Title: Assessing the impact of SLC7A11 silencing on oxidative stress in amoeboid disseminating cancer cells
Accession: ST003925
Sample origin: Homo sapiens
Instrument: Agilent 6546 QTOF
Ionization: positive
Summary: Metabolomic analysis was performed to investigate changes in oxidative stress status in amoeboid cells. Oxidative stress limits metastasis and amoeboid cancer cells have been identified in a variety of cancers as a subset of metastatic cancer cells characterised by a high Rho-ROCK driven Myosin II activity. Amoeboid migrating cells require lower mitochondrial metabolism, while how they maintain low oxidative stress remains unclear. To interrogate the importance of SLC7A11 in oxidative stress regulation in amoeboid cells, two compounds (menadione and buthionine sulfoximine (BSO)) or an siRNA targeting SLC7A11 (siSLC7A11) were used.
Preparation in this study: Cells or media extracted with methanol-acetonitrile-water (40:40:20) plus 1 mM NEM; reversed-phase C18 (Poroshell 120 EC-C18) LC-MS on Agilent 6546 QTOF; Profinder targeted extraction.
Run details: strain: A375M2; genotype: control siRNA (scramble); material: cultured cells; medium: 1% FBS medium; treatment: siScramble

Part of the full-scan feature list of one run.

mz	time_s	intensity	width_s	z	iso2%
632.786	807	5.8e3	40	-	-
379.326	808	6.2e3	8	-	-
339.334	809	9.5e3	7	-	-
315.175	809	9.2e3	11	-	-
296.292	809	9.0e3	10	-	-
306.178	810	2.3e4	6	1	-
190.084	810	1.9e4	6	-	-
633.331	810	1.5e4	5	-	-
344.134	810	1.1e4	6	-	-
340.318	810	7.1e3	8	-	-
373.339	812	5.7e3	5	-	-
160.041	814	1.3e4	6	-	-
176.069	814	1.1e4	5	-	-
196.915	814	7.5e3	8	-	-
524.244	814	7.4e3	4	-	-
301.319	816	1.1e4	8	-	-
485.166	817	1.6e4	6	1	-
375.167	817	8.4e3	5	-	-
507.148	817	6.3e3	5	-	-
404.298	817	5.6e3	11	-	-
588.821	818	6.5e3	33	-	-
493.012	819	2.8e4	6	-	-
320.157	819	8.9e3	6	1	-
461.268	819	7.2e3	22	-	-
495.009	819	7.1e3	5	-	-
398.129	821	1.4e4	6	-	-
304.297	821	5.9e3	14	-	-
311.267	824	6.9e3	5	-	-
285.324	825	6.5e3	8	-	-
1022.639	825	6.1e3	11	-	-
503.277	826	7.2e3	7	-	-
588.821	831	7.6e3	38	-	-
226.178	831	6.6e3	5	-	-
198.183	831	6.4e3	6	-	-
1208.599	835	6.7e3	8	-	-
471.216	836	2.3e4	11	1	-
424.108	836	1.1e4	5	-	-
1208.732	836	7.9e3	8	-	-
1208.878	836	7.0e3	8	-	-
471.179	836	6.4e3	6	-	-
1410.015	836	5.9e3	7	-	-
1208.584	837	9.3e3	8	-	-
1208.301	837	8.4e3	6	1	-
1209.025	838	7.0e3	9	-	-
1208.445	839	7.8e3	8	-	-
420.207	840	1.3e4	6	-	-
341.154	840	8.0e3	24	-	-
196.915	841	8.3e3	17	-	-
418.875	842	7.4e3	209	-	-
186.220	843	1.4e4	6	-	-
221.188	843	5.7e3	39	-	-
218.888	844	8.8e3	167	-	-
263.123	845	1.7e4	6	-	-
320.850	845	5.8e3	198	-	-
298.868	848	1.4e4	200	-	-
117.930	848	8.9e3	65	-	-
247.204	848	6.8e3	10	-	-
301.196	849	5.4e3	6	-	-
447.289	851	2.7e4	13	1	-
396.894	851	5.4e3	101	-	-
434.841	852	1.3e4	211	-	-
490.294	853	7.6e3	11	1	-
289.139	853	7.4e3	7	-	-
295.149	853	7.1e3	8	-	-
196.915	854	7.9e3	25	-	-
394.850	856	5.4e3	73	-	-
235.204	856	5.4e3	14	-	-
424.108	859	2.2e4	5	1	-
514.297	859	1.8e4	5	1	-
453.376	860	2.3e4	6	1	-
267.118	860	5.6e3	7	-	-
444.355	861	2.6e4	6	1	-
589.448	861	1.6e4	6	1	-
360.272	863	1.7e4	6	-	-
258.880	863	9.1e3	239	-	-
345.308	864	2.1e4	5	1	-
355.329	864	1.4e4	5	1	-
300.082	864	9.7e3	5	-	-
467.392	865	7.6e3	4	-	-
348.184	865	6.8e3	4	-	-
608.230	869	1.4e4	6	1	-
626.239	869	1.2e4	5	1	-
332.596	869	6.2e3	4	-	-
336.175	870	1.1e4	6	-	-
281.097	872	6.6e3	6	-	-
337.195	873	1.1e4	7	-	-
214.926	874	1.0e4	11	-	-
519.319	874	8.1e3	54	-	-
183.111	875	5.5e3	5	-	-
126.054	875	5.4e3	22	-	-
267.645	875	5.4e3	23	-	-
523.176	876	1.4e4	6	1	-
226.251	876	9.6e3	5	-	-
318.298	876	6.1e3	5	-	-
110.008	877	5.7e3	51	-	-
518.318	878	2.3e4	49	-	-
373.217	878	7.4e3	13	-	-
213.145	879	8.9e3	6	-	-
491.128	879	8.3e3	4	-	-
497.340	880	1.3e4	56	-	-
212.117	882	1.2e4	6	-	-
239.965	882	7.6e3	183	-	-
119.085	884	1.6e4	5	-	-
191.105	885	1.5e4	5	-	-
172.168	885	7.0e3	4	-	-
142.158	886	6.6e3	5	-	-
348.323	887	5.7e3	10	-	-
610.804	888	6.0e3	81	-	-
271.272	890	1.5e4	7	1	-
355.330	890	1.2e4	5	1	-
282.891	890	6.4e3	177	-	-
279.154	891	1.2e4	7	-	-
453.208	893	1.1e4	6	1	-
456.824	893	9.2e3	217	-	-
285.288	893	8.4e3	8	-	-
397.179	893	5.7e3	5	-	-
320.329	894	7.2e3	7	-	-
377.348	894	6.8e3	8	-	-
478.805	894	5.4e3	111	-	-
301.283	895	1.3e4	6	-	-
240.231	895	1.2e4	6	-	-
567.275	895	7.0e3	6	-	-
340.280	897	1.3e4	5	-	-
295.067	897	1.2e4	5	-	-
214.927	897	1.0e4	43	-	-
240.134	898	1.4e4	6	1	-
230.246	898	1.1e4	6	-	-
539.151	898	1.1e4	5	-	-
218.152	898	8.0e3	5	-	-
255.112	900	6.2e3	8	-	-
522.352	900	5.6e3	40	-	-
431.194	900	5.4e3	5	-	-
362.324	902	1.8e4	6	1	-
384.306	902	8.4e3	9	1	-
266.282	903	6.6e3	9	-	-
418.878	903	6.0e3	41	-	-
186.220	904	1.3e4	5	-	-
224.235	904	7.4e3	6	-	-
269.294	904	6.2e3	8	-	-
252.267	904	6.0e3	9	-	-
283.309	904	5.6e3	7	-	-
268.298	904	5.5e3	10	-	-
326.314	905	5.7e3	6	-	-
397.340	906	2.1e4	6	1	-
548.336	906	7.2e3	14	-	-
331.247	907	2.5e4	4	1	-
353.154	907	6.1e3	7	-	-
343.293	908	1.4e4	6	-	-
240.231	908	1.4e4	6	-	-
288.287	908	1.2e4	6	-	-
365.275	908	5.4e3	5	-	-
519.144	909	7.0e3	6	-	-
196.916	909	5.7e3	27	-	-
244.262	911	7.4e3	6	-	-
475.322	912	7.3e3	244	-	-
323.303	913	7.2e3	4	-	-
246.126	913	5.9e3	5	-	-
339.175	915	9.5e3	7	1	-
359.238	915	6.9e3	10	-	-
355.330	916	5.7e3	6	-	-
353.387	918	1.0e4	9	1	33
351.135	920	2.1e4	6	1	-
250.176	920	1.8e4	9	1	-
373.117	920	8.2e3	7	-	-
773.272	921	6.7e3	6	1	-
353.314	921	6.6e3	6	-	-
773.263	921	5.9e3	7	1	-
466.237	922	6.2e3	5	-	-
200.236	923	1.3e4	7	-	-
485.232	923	1.2e4	9	1	-
440.858	923	6.5e3	177	-	-
441.206	924	2.3e4	6	1	-
244.262	925	1.9e4	6	1	-
414.330	925	1.5e4	5	1	-
254.246	925	9.5e3	4	-	-
227.124	926	1.4e4	7	1	-
304.885	926	7.8e3	188	-	-
471.217	928	1.4e4	20	-	-
211.143	928	9.1e3	5	-	-
353.154	928	7.4e3	6	-	-
301.073	929	2.6e4	5	1	-
279.091	930	9.4e3	6	-	-
321.205	930	5.8e3	12	-	-
320.202	931	1.3e4	6	-	-
443.230	931	9.0e3	5	-	-
435.151	932	1.7e4	10	1	-
426.160	932	1.2e4	5	-	-
332.329	932	9.5e3	11	-	-
616.174	932	6.9e3	10	1	-
242.283	932	5.8e3	6	-	-
585.400	933	2.6e4	9	1	13
326.867	936	6.6e3	248	-	-
441.207	937	8.0e3	6	-	-
263.235	938	7.2e3	31	-	-
503.315	938	5.7e3	16	1	-
475.390	939	6.5e3	5	-	-
214.927	941	8.1e3	30	-	-
431.258	942	7.1e3	11	1	-
274.097	942	5.6e3	4	-	-
367.135	943	1.1e4	6	1	-
